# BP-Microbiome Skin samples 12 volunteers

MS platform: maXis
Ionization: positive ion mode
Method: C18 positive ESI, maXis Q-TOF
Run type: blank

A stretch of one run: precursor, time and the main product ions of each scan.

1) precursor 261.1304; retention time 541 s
over 40%: 261.132. 10 to 40%: 219.043 / 213.877 / 209.901 / 207.137 / 183.104 / 115.074 / 90.979. up to 10%: 224.857.

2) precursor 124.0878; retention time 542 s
over 40%: 124.087. 10 to 40%: 116.883.

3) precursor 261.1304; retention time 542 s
over 40%: 261.132. 10 to 40%: 90.977. up to 10%: 246.808 / 210.833 / 203.153 / 202.114 / 162.134 / 140.972.

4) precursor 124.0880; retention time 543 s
over 40%: 124.089. 10 to 40%: 124.039 / 123.098. up to 10%: 123.967.

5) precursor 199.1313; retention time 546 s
over 40%: 199.130. 10 to 40%: 181.926 / 177.952 / 162.913 / 161.965 / 156.992 / 150.975 / 140.067 / 121.949 / 121.147 / 108.047.

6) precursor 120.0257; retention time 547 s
over 40%: 111.024 / 108.517 / 99.514 / 90.505. 10 to 40%: 108.584.

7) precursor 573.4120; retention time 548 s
over 40%: 573.415 / 318.176 / 317.173. 10 to 40%: 571.610 / 571.385 / 570.594 / 565.878 / 565.278 / 554.463 / 538.518 / 538.403 / 529.148 / 527.745 / 526.777 / 525.983 / 522.065 / 520.426 / 519.411 / 518.397 / 484.072 / 477.911 / 445.183 / 429.369 / 403.225 / 388.841 / 385.929 / 366.927 / 361.932 / 309.151 / 231.133 / 210.077 / 161.101 / 143.083 / 137.097 / 133.063 / 120.985.

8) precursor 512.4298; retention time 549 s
over 40%: 211.135. 10 to 40%: 510.410 / 509.383 / 497.358 / 489.801 / 467.352 / 465.776 / 442.309 / 433.204 / 402.750 / 357.268 / 345.936 / 343.869 / 309.234 / 306.935 / 233.075 / 228.151 / 212.136 / 211.170 / 204.041 / 195.147 / 194.129 / 193.127 / 175.112 / 165.133 / 158.968 / 133.088 / 129.055 / 119.081 / 113.061 / 111.080 / 109.065 / 101.064 / 101.031 / 93.073. up to 10%: 152.115.

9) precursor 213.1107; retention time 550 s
over 40%: 213.112. 10 to 40%: 196.958 / 195.118 / 177.117 / 133.090 / 129.044 / 121.085 / 85.063. up to 10%: 195.221.

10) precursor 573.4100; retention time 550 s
over 40%: 573.412 / 571.400 / 317.177 / 207.102. 10 to 40%: 571.610 / 571.539 / 570.571 / 570.351 / 538.448 / 529.989 / 441.319 / 412.379 / 368.967 / 358.897 / 338.105 / 319.182 / 315.159 / 301.232 / 289.134 / 288.239 / 285.166 / 283.309 / 259.155 / 255.233 / 250.910 / 247.937 / 241.107 / 226.953 / 222.104 / 204.996 / 183.102 / 175.992 / 173.092 / 137.097 / 132.990 / 83.062.

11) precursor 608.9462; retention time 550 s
over 40%: 608.941 / 606.391 / 308.256 / 298.746 / 243.175 / 214.155 / 117.093 / 116.085 / 115.114 / 93.071. 10 to 40%: 607.397 / 606.952 / 596.457 / 583.718 / 544.898 / 429.298 / 360.262 / 353.203 / 340.757 / 321.121 / 303.327 / 301.228 / 272.197 / 233.175 / 231.187 / 209.118 / 200.952 / 185.132 / 182.105 / 174.159 / 173.151 / 147.123 / 115.074 / 102.098 / 101.100 / 89.047.

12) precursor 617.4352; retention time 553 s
over 40%: 617.438 / 333.163. 10 to 40%: 615.627 / 615.454 / 615.420 / 614.617 / 614.461 / 571.891 / 570.200 / 562.459 / 483.154 / 482.660 / 422.174 / 412.375 / 378.870 / 363.208 / 334.154 / 331.146 / 285.273 / 281.105 / 280.892 / 270.975 / 265.100 / 256.210 / 251.228 / 246.159 / 219.175 / 215.182 / 211.145 / 193.122 / 192.898 / 185.093 / 183.064 / 140.079 / 131.091 / 109.101.

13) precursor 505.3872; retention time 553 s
over 40%: 505.387 / 503.357. 10 to 40%: 503.817 / 503.298 / 502.437 / 502.351 / 489.800 / 473.363 / 452.706 / 445.816 / 443.829 / 441.750 / 426.806 / 408.781 / 402.232 / 399.911 / 392.960 / 390.894 / 381.203 / 379.795 / 366.854 / 361.785 / 342.201 / 299.042 / 274.781 / 272.863 / 270.890 / 227.179 / 227.029 / 226.945 / 197.137 / 190.907 / 185.897 / 184.887. up to 10%: 489.344 / 149.085.

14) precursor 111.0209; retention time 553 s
over 40%: 111.024 / 100.014. 10 to 40%: 101.011 / 97.007 / 87.936.

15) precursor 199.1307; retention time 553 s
over 40%: 199.131. 10 to 40%: 133.975 / 125.137 / 105.959 / 84.969.

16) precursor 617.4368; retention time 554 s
over 40%: 617.439. 10 to 40%: 615.437 / 613.178 / 601.487 / 565.656 / 541.965 / 540.744 / 476.369 / 470.909 / 459.350 / 448.334 / 415.282 / 411.342 / 403.325 / 395.375 / 363.215 / 352.788 / 343.773 / 333.164 / 315.188 / 313.278 / 299.059 / 283.088 / 251.197 / 249.062 / 225.065 / 216.918 / 215.147 / 198.992 / 185.114 / 184.887 / 140.067 / 119.085 / 107.972 / 105.067 / 101.071.

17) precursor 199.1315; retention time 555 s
over 40%: 199.129. 10 to 40%: 182.962 / 166.133 / 145.968 / 90.977.

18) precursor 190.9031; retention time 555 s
over 40%: 151.939 / 115.078 / 87.040. 10 to 40%: 138.023.

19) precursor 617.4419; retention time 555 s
over 40%: 617.439. 10 to 40%: 615.583 / 615.430 / 614.626 / 607.451 / 576.215 / 553.457 / 552.321 / 551.435 / 484.408 / 477.128 / 452.739 / 433.295 / 423.416 / 417.270 / 413.412 / 413.239 / 411.363 / 410.344 / 409.344 / 362.238 / 335.167 / 333.168 / 296.886 / 282.303 / 281.228 / 274.896 / 265.187 / 216.923 / 213.038 / 209.113 / 201.169 / 201.104 / 125.133 / 99.079 / 78.002.

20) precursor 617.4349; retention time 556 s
over 40%: 617.438. 10 to 40%: 615.509 / 615.425 / 614.457 / 602.493 / 601.591 / 597.672 / 482.751 / 463.364 / 463.137 / 461.307 / 445.254 / 411.353 / 400.833 / 366.866 / 361.202 / 349.231 / 348.233 / 337.105 / 333.175 / 331.141 / 323.073 / 314.064 / 294.852 / 291.166 / 279.165 / 259.165 / 226.951 / 184.895 / 183.107 / 175.097 / 152.118 / 113.097 / 106.952. up to 10%: 555.348 / 414.841.

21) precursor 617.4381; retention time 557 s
over 40%: 617.436. 10 to 40%: 615.545 / 614.515 / 584.477 / 579.446 / 573.904 / 503.388 / 477.363 / 467.808 / 449.821 / 447.905 / 439.404 / 417.335 / 414.404 / 411.359 / 352.848 / 352.804 / 342.779 / 339.295 / 337.108 / 333.173 / 332.151 / 331.141 / 316.828 / 269.145 / 267.095 / 229.012 / 223.205 / 207.873 / 203.020 / 201.160 / 194.997 / 190.929 / 178.098 / 107.968 / 96.923.

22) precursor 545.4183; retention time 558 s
over 40%: 545.418. 10 to 40%: 543.628 / 543.410 / 543.373 / 527.484 / 506.086 / 505.415 / 479.059 / 478.746 / 473.860 / 422.901 / 417.136 / 409.256 / 395.285 / 379.741 / 366.219 / 338.866 / 305.137 / 262.150 / 261.147 / 235.021 / 233.193 / 233.172 / 226.948 / 216.921 / 208.897 / 196.869 / 191.132 / 170.199 / 160.116 / 151.075 / 133.084 / 132.985 / 131.037 / 119.081 / 101.071.

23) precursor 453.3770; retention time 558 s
over 40%: 453.379 / 432.940 / 320.900 / 243.209 / 221.161 / 216.924 / 203.177 / 199.149 / 189.172 / 187.157 / 184.888 / 180.029 / 179.182 / 175.145 / 148.932 / 137.134 / 127.026 / 109.099 / 101.059 / 90.982 / 89.060 / 85.114 / 80.947. 10 to 40%: 340.955 / 320.861 / 285.253 / 275.210 / 218.917 / 215.177 / 205.196 / 179.110 / 174.143 / 161.083 / 95.085 / 95.047 / 83.085.

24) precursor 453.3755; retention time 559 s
over 40%: 453.371 / 393.355 / 392.688 / 215.181 / 179.182 / 137.135 / 90.977. 10 to 40%: 419.267 / 406.790 / 394.356 / 320.865 / 312.280 / 302.825 / 300.284 / 273.188 / 257.188 / 255.206 / 242.201 / 231.143 / 229.194 / 221.140 / 216.921 / 201.163 / 194.082 / 191.176 / 189.171 / 177.171 / 173.132 / 147.133 / 147.114 / 138.135 / 137.097 / 133.107 / 132.987 / 109.101 / 85.067.

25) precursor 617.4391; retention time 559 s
over 40%: 617.438. 10 to 40%: 615.637 / 615.584 / 615.455 / 615.081 / 615.012 / 614.563 / 601.484 / 592.290 / 550.786 / 527.142 / 478.759 / 469.362 / 402.268 / 384.334 / 364.220 / 363.208 / 356.923 / 335.195 / 333.183 / 315.182 / 315.157 / 289.145 / 280.159 / 278.140 / 262.176 / 229.200 / 229.161 / 190.908 / 188.951 / 186.977 / 184.982 / 184.887 / 164.987 / 161.096 / 117.089.

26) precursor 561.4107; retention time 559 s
over 40%: 561.411. 10 to 40%: 559.446 / 559.388 / 558.445 / 545.456 / 536.983 / 521.080 / 502.287 / 493.389 / 470.732 / 454.230 / 453.214 / 397.224 / 394.988 / 393.055 / 379.203 / 365.128 / 358.194 / 355.846 / 337.097 / 306.897 / 298.808 / 289.135 / 280.868 / 250.149 / 249.106 / 226.947 / 196.995 / 190.921 / 178.927 / 175.036 / 169.088 / 165.110 / 158.968 / 101.071 / 90.979.

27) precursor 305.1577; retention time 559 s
over 40%: 305.157. 10 to 40%: 303.143 / 283.899 / 281.902 / 281.052 / 263.901 / 260.891 / 240.888 / 238.905 / 235.894 / 232.023 / 216.982 / 167.929 / 163.035 / 154.924 / 138.907 / 127.098 / 113.058 / 107.962 / 99.086 / 90.979.

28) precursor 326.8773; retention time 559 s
over 40%: 325.314 / 325.196 / 293.205 / 268.100 / 261.918 / 243.090 / 238.887 / 216.130 / 214.949 / 213.015 / 158.965 / 135.015. 10 to 40%: 325.272 / 310.232 / 303.285 / 284.904 / 284.287 / 282.838 / 280.236 / 90.980.

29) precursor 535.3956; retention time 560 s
over 40%: 535.398. 10 to 40%: 533.376 / 532.376 / 532.294 / 517.632 / 492.414 / 467.361 / 465.210 / 464.422 / 449.383 / 436.783 / 410.842 / 401.304 / 395.332 / 366.185 / 349.748 / 337.101 / 306.893 / 299.062 / 288.817 / 284.820 / 282.286 / 254.104 / 241.104 / 231.128 / 198.858 / 181.090 / 110.106 / 103.079 / 90.977. up to 10%: 529.793 / 518.406 / 494.008 / 468.733 / 400.834 / 184.893.

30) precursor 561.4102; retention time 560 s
over 40%: 561.412. 10 to 40%: 559.505 / 410.229 / 294.944 / 161.134. up to 10%: 559.369 / 559.220 / 558.491 / 558.421 / 555.451 / 547.328 / 541.891 / 541.419 / 523.433 / 514.357 / 512.902 / 495.405 / 414.404 / 393.011 / 388.852 / 385.348 / 355.179 / 323.305 / 318.909 / 288.982 / 275.124 / 268.959 / 264.867 / 241.163 / 226.954 / 224.907 / 196.995 / 184.892 / 121.099 / 90.973 / 79.056.

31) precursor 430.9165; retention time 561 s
over 40%: 428.344 / 398.778 / 226.952 / 158.962 / 90.977. 10 to 40%: 429.308 / 429.236 / 428.302 / 417.363 / 415.250 / 414.400 / 389.291 / 387.090 / 362.980 / 362.946 / 362.916 / 354.052 / 296.869 / 289.097 / 278.856 / 265.087 / 243.949 / 227.956 / 210.919 / 206.936 / 185.951 / 171.069 / 132.980 / 91.072 / 91.051 / 80.952.

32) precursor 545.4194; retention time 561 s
over 40%: 545.418 / 262.148 / 261.146. 10 to 40%: 543.428 / 543.390 / 539.501 / 538.061 / 525.081 / 520.862 / 505.321 / 487.020 / 481.389 / 454.929 / 411.364 / 409.400 / 400.002 / 382.850 / 381.327 / 377.906 / 374.886 / 369.200 / 362.992 / 319.118 / 315.195 / 276.160 / 273.192 / 263.145 / 261.191 / 251.024 / 226.948 / 190.904 / 187.048 / 161.096 / 158.971 / 140.069 / 101.090.

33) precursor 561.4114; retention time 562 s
over 40%: 561.408 / 559.517 / 559.390. 10 to 40%: 556.356 / 550.015 / 548.417 / 542.808 / 541.391 / 534.319 / 514.836 / 513.028 / 494.737 / 455.323 / 393.879 / 381.331 / 371.269 / 349.209 / 300.808 / 291.981 / 288.842 / 286.840 / 254.881 / 236.101 / 226.957 / 226.101 / 218.922 / 216.921 / 184.914 / 175.099 / 173.082 / 168.110 / 132.990 / 131.084 / 109.066. up to 10%: 550.832 / 316.825.

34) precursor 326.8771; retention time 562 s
over 40%: 325.274 / 192.125 / 90.976. 10 to 40%: 325.195 / 325.163 / 309.147 / 308.176 / 285.283 / 279.225 / 257.031 / 255.164 / 193.003 / 162.905 / 158.965 / 115.963.

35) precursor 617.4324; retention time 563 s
over 40%: 617.436 / 602.484 / 411.362 / 333.166 / 275.160 / 209.116. 10 to 40%: 615.584 / 615.433 / 601.513 / 522.555 / 469.878 / 433.850 / 418.900 / 396.376 / 368.841 / 363.219 / 363.087 / 343.231 / 334.176 / 313.106 / 311.255 / 310.838 / 238.948 / 227.161 / 221.078 / 221.013 / 219.060 / 200.966 / 183.102 / 181.087 / 167.042 / 158.963 / 140.071 / 117.087 / 93.069 / 90.975.

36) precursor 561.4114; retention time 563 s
over 40%: 561.414. 10 to 40%: 559.515 / 559.437 / 559.388 / 558.149 / 484.334 / 446.908 / 391.086 / 315.831 / 276.815 / 260.235 / 260.171 / 242.848 / 228.881 / 194.131 / 161.058 / 158.963 / 140.065 / 139.114. up to 10%: 558.425 / 554.608 / 526.412 / 475.437 / 443.310 / 428.739 / 423.159 / 399.001 / 359.855 / 320.890 / 288.959 / 279.157 / 226.960 / 210.112 / 198.143 / 139.074 / 117.072.

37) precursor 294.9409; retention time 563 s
over 40%: 226.951 / 158.965. 10 to 40%: 293.178 / 279.109 / 254.091 / 252.873 / 222.125 / 213.939 / 172.087 / 150.065 / 141.996 / 123.118 / 115.108 / 90.977 / 88.976.

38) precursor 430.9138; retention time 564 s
over 40%: 226.949 / 158.965. 10 to 40%: 429.318 / 429.254 / 428.300 / 416.779 / 414.315 / 411.427 / 411.366 / 386.856 / 379.187 / 367.262 / 327.224 / 303.309 / 296.883 / 286.110 / 250.863 / 250.120 / 227.947 / 199.149 / 184.890 / 156.989 / 145.102 / 140.986 / 90.978 / 80.946. up to 10%: 236.056.

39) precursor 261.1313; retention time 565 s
over 40%: 261.131. 10 to 40%: 255.901 / 208.820 / 175.083 / 136.087. up to 10%: 259.120 / 258.826 / 214.128 / 183.099 / 80.953.

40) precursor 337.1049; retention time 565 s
over 40%: 337.109. 10 to 40%: 335.201 / 321.264 / 319.296 / 315.955 / 283.249 / 269.870 / 253.885 / 242.842 / 226.945 / 199.034 / 184.884 / 151.095 / 142.126 / 133.081. up to 10%: 184.169.
